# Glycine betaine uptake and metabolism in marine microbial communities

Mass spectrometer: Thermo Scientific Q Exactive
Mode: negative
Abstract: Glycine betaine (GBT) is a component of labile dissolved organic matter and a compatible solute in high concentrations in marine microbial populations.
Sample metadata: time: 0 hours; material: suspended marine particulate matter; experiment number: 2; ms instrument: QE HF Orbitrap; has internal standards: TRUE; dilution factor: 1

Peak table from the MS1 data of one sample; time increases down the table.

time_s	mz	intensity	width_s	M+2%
944	121.0509	5.7e5	12	-
944	163.0617	5.5e5	11	-
944	105.0447	5.1e5	9	-
944	136.0506	4.8e5	9	-
944	120.0556	4.6e5	10	-
944	118.0400	4.5e5	10	-
944	130.0401	4.2e5	9	-
944	157.0512	4.2e5	9	-
944	186.0780	3.8e5	9	-
944	144.0557	2.4e5	7	-
944	189.0776	2.4e5	8	-
944	172.0621	2.2e5	6	-
944	114.9330	1.9e5	14	-
944	173.0825	1.8e5	9	-
944	213.0884	1.7e5	7	-
944	210.0782	1.7e5	9	-
944	99.9247	1.7e5	18	-
944	96.0556	1.6e5	8	-
944	133.0397	1.5e5	10	-
944	119.0241	1.5e5	7	-
944	137.0347	1.3e5	9	-
944	135.0554	1.3e5	7	-
944	184.9374	1.2e5	6	-
944	80.9156	1.1e5	6	-
944	255.1001	7.7e4	8	-
945	198.0780	1.6e5	10	-
945	220.9165	1.3e5	10	-
946	346.8778	1.3e5	18	-
946	96.0080	1.2e5	7	-
947	60.8694	6.3e5	6	-
947	161.0461	1.8e5	10	-
947	138.0187	1.3e5	20	-
952	223.9248	1.3e5	10	-
953	61.0271	3.3e5	36	-
953	60.9670	1.8e5	7	-
953	60.9742	1.5e5	6	-
954	138.0663	1.4e5	8	-
955	140.9646	3.9e5	105	-
955	61.0045	2.6e5	22	-
955	60.9799	1.9e5	14	-
956	214.9334	2.2e5	31	-
957	245.9137	1.5e5	11	-
957	236.9148	1.5e5	31	-
957	97.0395	1.2e5	10	-
958	111.0553	1.8e5	7	-
958	134.9809	1.4e5	30	-
958	125.0346	1.3e5	8	-
959	227.9713	1.8e5	10	-
959	137.9396	1.5e5	88	-
959	304.9206	9.7e4	7	-
959	131.0353	4.3e5	17	-
959	108.0192	2.3e5	19	-
959	60.9668	1.9e5	10	-
959	146.0714	1.5e5	8	-
959	137.0348	1.5e5	6	-
959	211.9173	1.1e5	10	-
959	111.0189	8.3e4	9	-
960	123.0553	2.3e5	21	-
960	190.9182	1.3e5	6	-
960	98.9656	1.2e5	20	-
960	84.0079	1.1e5	13	-
960	295.8876	1.1e5	10	-
960	264.9003	8.0e4	6	-
962	165.0186	5.1e5	15	-
962	61.0169	2.2e5	10	-
962	80.0105	1.2e5	14	-
964	253.9029	2.5e5	11	-
966	274.9094	1.1e5	6	-
967	148.0508	6.2e5	5	-
967	136.0506	5.6e5	5	-
967	120.0556	5.5e5	7	-
967	134.0350	5.3e5	4	-
967	65.0133	5.2e5	8	-
967	163.0617	5.0e5	5	-
967	130.0401	5.0e5	5	-
967	122.0349	4.2e5	6	-
967	147.0667	3.9e5	12	-
967	159.0668	3.7e5	6	-
967	157.0511	3.5e5	6	-
967	175.0619	3.4e5	8	-
967	93.0083	2.6e5	12	-
967	111.0553	2.2e5	4	-
967	189.0775	2.1e5	19	-
967	119.0241	2.1e5	12	-
967	177.0775	2.0e5	22	-
967	198.0780	2.0e5	12	-
967	187.0621	1.9e5	8	-
967	172.0623	1.9e5	7	-
967	97.0396	1.6e5	7	-
967	125.0345	1.4e5	8	-
967	202.0731	1.4e5	12	-
967	338.8962	1.1e5	7	-
969	225.0889	9.1e4	9	-
969	283.8802	8.2e4	5	-
970	61.0041	2.3e5	21	-
970	265.9103	1.9e5	14	-
970	315.8838	1.6e5	7	-
970	92.0494	1.2e5	24	-
971	116.9333	1.3e5	6	-
971	166.0535	1.3e5	71	-
972	61.9987	2.0e5	11	-
974	60.9569	2.2e5	8	-
977	112.9981	1.5e5	9	-
977	232.9240	1.3e5	12	-
977	162.9593	1.1e5	9	-
978	144.0558	1.2e5	8	-
978	125.8989	7.9e4	13	-
979	171.1384	1.0e5	8	-
979	115.0026	1.0e5	8	-
980	80.0105	1.3e5	22	-
980	138.0187	1.1e5	22	-
980	102.0549	8.6e4	9	-
981	147.0667	2.2e5	17	-
981	189.0775	1.7e5	10	-
981	187.0619	1.5e5	5	-
981	129.0911	1.5e5	20	-
981	137.0348	1.3e5	8	-
981	149.0460	1.0e5	12	-
982	61.0267	2.6e5	25	-
982	175.0619	2.4e5	15	-
982	60.9670	1.7e5	8	-
982	117.0183	1.5e5	39	-
983	222.9297	1.8e5	47	-
984	114.9351	2.1e5	32	-
984	112.9846	1.3e5	13	-
985	92.0243	5.6e5	4	-
985	82.0286	4.7e5	5	-
985	110.0348	3.2e5	8	-
985	97.0396	2.3e5	11	-
985	74.0235	2.3e5	32	-
985	138.0663	2.2e5	23	-
986	339.9045	1.9e5	39	-
986	61.9983	1.9e5	8	-
986	286.8886	1.6e5	12	-
987	223.9250	1.4e5	7	-
988	314.8815	1.5e5	55	-
988	184.9374	1.2e5	13	-
988	164.9386	1.1e5	8	-
989	227.9711	2.0e5	22	-
991	105.9348	1.6e5	111	-
991	141.0005	9.6e4	23	-
992	92.0494	1.1e5	10	-
993	236.9148	1.3e5	10	-
994	60.9792	3.0e5	33	-
994	125.8989	1.3e5	14	-
995	206.9521	2.6e5	36	-
995	149.9617	9.3e4	10	-
996	121.0396	1.1e5	10	-
996	173.9769	8.4e4	11	-
997	133.9841	1.6e5	20	-
997	295.8879	1.5e5	10	-
997	262.9076	1.3e5	5	-
997	162.9593	1.2e5	35	-
997	111.0189	7.1e4	7	-
998	222.9298	1.4e5	22	-
998	129.0911	1.0e5	8	-
999	227.9668	2.2e5	24	-
999	60.9782	1.9e5	28	-
999	286.8887	1.7e5	13	-
999	117.0183	1.3e5	39	-
999	174.9736	9.5e4	7	-
1000	80.0105	1.2e5	4	-
1001	60.9733	1.6e5	27	-
1002	99.9247	1.1e5	11	-
1002	199.1696	1.1e5	9	-
1003	65.0133	4.6e5	11	-
1003	136.0506	4.0e5	10	-
1003	110.0348	2.3e5	16	-
1003	162.0665	2.2e5	11	-
1003	124.0506	2.1e5	7	-
1003	111.0552	2.1e5	10	-
1003	61.9981	2.1e5	5	-
1003	125.0346	1.8e5	10	-
1003	107.0240	1.5e5	16	-
1003	304.9206	1.4e5	11	-
1003	149.0459	1.3e5	10	-
1003	112.9981	1.2e5	16	-
1004	103.9978	1.5e5	48	-
1004	236.9147	1.4e5	13	-
1005	173.0463	1.1e5	6	-
1006	337.9064	4.5e5	63	-
1007	84.0079	1.9e5	59	-
1007	143.9147	1.6e5	18	-
1007	249.9703	1.4e5	26	-
1008	61.0271	3.3e5	27	-
1008	122.9665	1.1e5	11	-
1009	60.9669	2.3e5	9	-
1010	190.9743	1.7e5	30	-
1010	227.9156	1.3e5	8	-
1012	61.0044	2.4e5	10	-
1012	114.9352	2.4e5	28	-
1012	232.9240	1.3e5	23	-
1012	129.0912	1.0e5	10	-
1013	171.0668	5.6e5	6	-
1013	118.0400	5.6e5	5	-
1013	159.0668	4.3e5	6	-
1013	157.0511	4.3e5	6	-
1013	177.0776	1.9e5	7	-
1013	146.0715	1.7e5	7	-
1013	211.9174	1.3e5	20	-
1014	121.0508	4.5e5	5	-
1014	134.0350	3.4e5	9	-
1014	186.0780	3.3e5	18	-
1014	107.0433	3.0e5	9	-
1015	82.0399	2.8e5	5	-
1016	60.9668	2.9e5	7	-
1019	61.0030	3.5e5	15	-
1020	314.8814	1.9e5	16	-
1020	80.0105	1.8e5	6	-
1020	348.8702	1.2e5	11	-
1020	133.9841	9.8e4	6	-
1021	129.0911	1.5e5	18	-
1021	225.0040	1.2e5	8	-
1021	125.8987	1.1e5	16	-
1023	346.8772	1.2e5	6	-
1024	136.0506	5.1e5	11	-
1024	125.0346	2.9e5	7	-
1024	124.0506	2.3e5	14	-
1024	60.9669	1.9e5	8	-
1024	99.0188	1.6e5	15	-
1024	92.0494	1.5e5	30	-
1024	87.0188	1.2e5	16	-
1025	163.0617	6.1e5	5	-
1025	121.0509	6.0e5	5	-
1025	118.0400	5.8e5	4	-
1025	157.0512	5.8e5	4	-
1025	120.0557	5.6e5	6	-
1025	130.0401	5.3e5	12	-
1025	134.0350	5.2e5	5	-
1025	122.0349	4.5e5	8	-
1025	105.0447	4.4e5	8	-
1025	133.0510	4.2e5	10	-
1025	159.0669	4.1e5	9	-
1025	150.0664	3.2e5	29	-
1025	93.0083	2.7e5	5	-
1025	160.0509	2.5e5	8	-
1025	187.0618	2.3e5	5	-
1025	189.0777	2.0e5	28	-
1025	149.0459	2.0e5	18	-
1025	121.0396	2.0e5	28	-
1025	137.0347	1.3e5	12	-
1026	66.0086	4.0e5	7	-
1026	110.0348	2.8e5	10	-
1026	114.0185	1.6e5	8	-
1026	171.1384	1.3e5	31	-
1026	304.9206	1.2e5	13	-
1027	93.0334	3.6e5	10	-
1027	101.0596	2.8e5	36	-
1028	112.9845	1.3e5	36	-
1028	61.0169	3.3e5	32	-
1028	220.9164	1.2e5	4	-
1029	134.9809	1.5e5	59	-
1029	138.0187	1.5e5	38	-
1030	274.9095	9.8e4	11	-
1031	227.9655	1.9e5	20	-
1032	60.9785	2.0e5	26	-
1033	253.9026	2.1e5	70	-
1033	63.9995	1.5e5	10	-
1033	133.9841	1.1e5	11	-
1033	198.9556	9.0e4	8	-
1034	265.9103	2.1e5	73	-
1034	211.9176	1.4e5	11	-
1037	61.0021	4.9e5	8	-
1037	165.0186	1.5e5	10	-
1038	146.0715	1.4e5	17	-
1038	220.9166	1.0e5	6	-
1039	98.9656	1.6e5	49	-
1039	282.8978	1.2e5	10	-
1040	90.0083	1.8e5	7	-
1040	190.9744	1.5e5	24	-
1040	122.9665	1.5e5	14	-
1040	119.0240	1.3e5	10	-
1041	117.0183	1.8e5	35	-
1041	249.9702	1.2e5	15	-
1042	65.0133	6.6e5	12	-
1042	82.0286	5.3e5	4	-
1042	92.0242	5.0e5	4	-
1042	95.0239	4.2e5	8	-
1042	107.0239	4.1e5	8	-
1042	107.0433	3.5e5	7	-
1042	147.0667	3.0e5	11	-
1042	110.0348	3.0e5	11	-
1042	138.0663	2.7e5	3	-
1042	114.0185	2.3e5	5	-
1042	111.0553	2.2e5	10	-
1042	60.9671	2.1e5	7	-
1042	99.0188	1.6e5	13	-
1042	137.0347	1.5e5	8	-
1042	173.0824	1.1e5	10	-
1042	237.1242	1.1e5	8	-
1043	236.9147	1.3e5	16	-
1043	138.0187	9.1e4	5	-
1044	314.8814	1.4e5	8	-
1044	339.8711	1.3e5	12	-
1044	202.0731	1.7e5	7	-
1044	144.0559	1.5e5	9	-
1044	173.0461	1.4e5	17	-
1044	166.0536	1.1e5	4	-
1044	198.9557	1.0e5	15	-
1046	73.0283	2.5e5	91	-
1047	60.9566	3.1e5	38	-
1047	88.0028	1.3e5	18	-
1048	61.0022	4.6e5	8	-
1048	115.0390	2.0e5	37	-
1048	114.0185	1.9e5	10	-
1049	245.9139	1.7e5	23	-
1049	105.9348	1.5e5	50	-
1049	129.0547	1.1e5	8	-
1051	61.0271	3.3e5	15	-
1051	92.0494	1.1e5	12	-
1052	248.9224	1.5e5	12	-
1052	112.9845	1.2e5	24	-
1052	141.0005	9.4e4	9	-
1054	190.9744	1.6e5	21	-
1054	125.8989	1.3e5	31	-
1055	111.0189	1.4e5	10	-
1056	61.0166	4.1e5	5	-
1056	60.9670	1.9e5	9	-
1056	314.8814	1.2e5	8	-
1058	157.0512	6.2e5	8	-
1058	120.0556	6.0e5	4	-
1058	121.0509	5.9e5	7	-
1058	105.0447	5.6e5	4	-
1058	134.0350	5.4e5	6	-
1058	130.0401	5.3e5	5	-
1058	92.0242	5.2e5	8	-
1058	118.0400	4.8e5	4	-
1058	186.0779	4.1e5	6	-
1058	133.0510	3.9e5	7	-
1058	149.0459	2.7e5	8	-
1058	121.0396	2.3e5	8	-
1058	65.9972	2.3e5	8	-
1058	198.0781	2.2e5	7	-
1058	137.0347	2.2e5	7	-
1058	60.9766	2.0e5	8	-
1058	190.0729	1.6e5	12	-
1058	202.0730	1.4e5	11	-
1058	96.0079	1.1e5	7	-
1059	87.0189	1.5e5	14	-
1059	249.9703	1.5e5	9	-
1059	245.9137	1.2e5	8	-
1059	272.9245	2.4e5	68	-
1059	304.9205	1.2e5	21	-
1060	166.0536	9.6e4	17	-
1061	227.9687	2.2e5	72	-
1061	184.9374	1.6e5	31	-
1061	190.9182	1.1e5	9	-
1062	61.0050	2.3e5	5	-
1062	133.9841	1.3e5	33	-
1063	238.9486	3.1e5	41	-
1063	61.0269	2.6e5	8	-
1063	98.9657	1.2e5	10	-
1064	171.1383	9.9e4	24	-
1066	97.0396	1.3e5	7	-
1067	203.9285	2.2e5	19	-
1067	286.8888	1.8e5	56	-
1067	339.9045	1.3e5	10	-
1067	103.9979	1.1e5	16	-
1067	114.0186	9.7e4	8	-
1069	228.9325	9.8e4	7	-
1070	92.0494	1.4e5	41	-
1071	88.0028	1.4e5	5	-
1072	61.0035	2.2e5	18	-
1072	150.9585	9.0e4	8	-
1074	137.9396	1.9e5	68	-
1075	338.8964	1.3e5	14	-
1075	122.0349	6.2e5	7	-
1075	92.0242	6.0e5	4	-
1075	131.0353	5.8e5	6	-
1075	95.0239	5.0e5	4	-
1075	107.0240	4.9e5	4	-
1075	110.0349	3.7e5	6	-
1075	97.0396	3.6e5	5	-
1075	108.0192	3.5e5	6	-
1075	90.0086	3.5e5	9	-
1075	125.0346	3.2e5	4	-
1075	99.0189	2.9e5	11	-
1075	93.0083	2.7e5	9	-
1075	188.9538	2.7e5	51	-
1075	111.0189	2.4e5	14	-
1075	187.0619	2.2e5	10	-
1075	166.0615	2.2e5	10	-
1075	172.0623	2.1e5	4	-
1075	211.9175	1.8e5	19	-
1075	122.9666	1.4e5	12	-
1075	134.0714	1.3e5	7	-
1075	123.0189	1.1e5	8	-
1075	199.1698	9.7e4	8	-
1075	173.0825	9.6e4	8	-
1076	60.8697	6.1e5	8	-
1076	165.0186	1.6e5	22	-
1077	118.0400	3.8e5	8	-
1079	132.9833	4.4e5	227	-
1079	280.9057	3.1e5	132	-
1079	256.9467	1.3e5	22	-
1079	249.9704	1.1e5	17	-
1080	346.8767	1.0e5	15	-
1081	61.0359	3.6e5	135	-
1081	215.0740	1.9e5	17	-
1082	61.0270	3.1e5	18	-
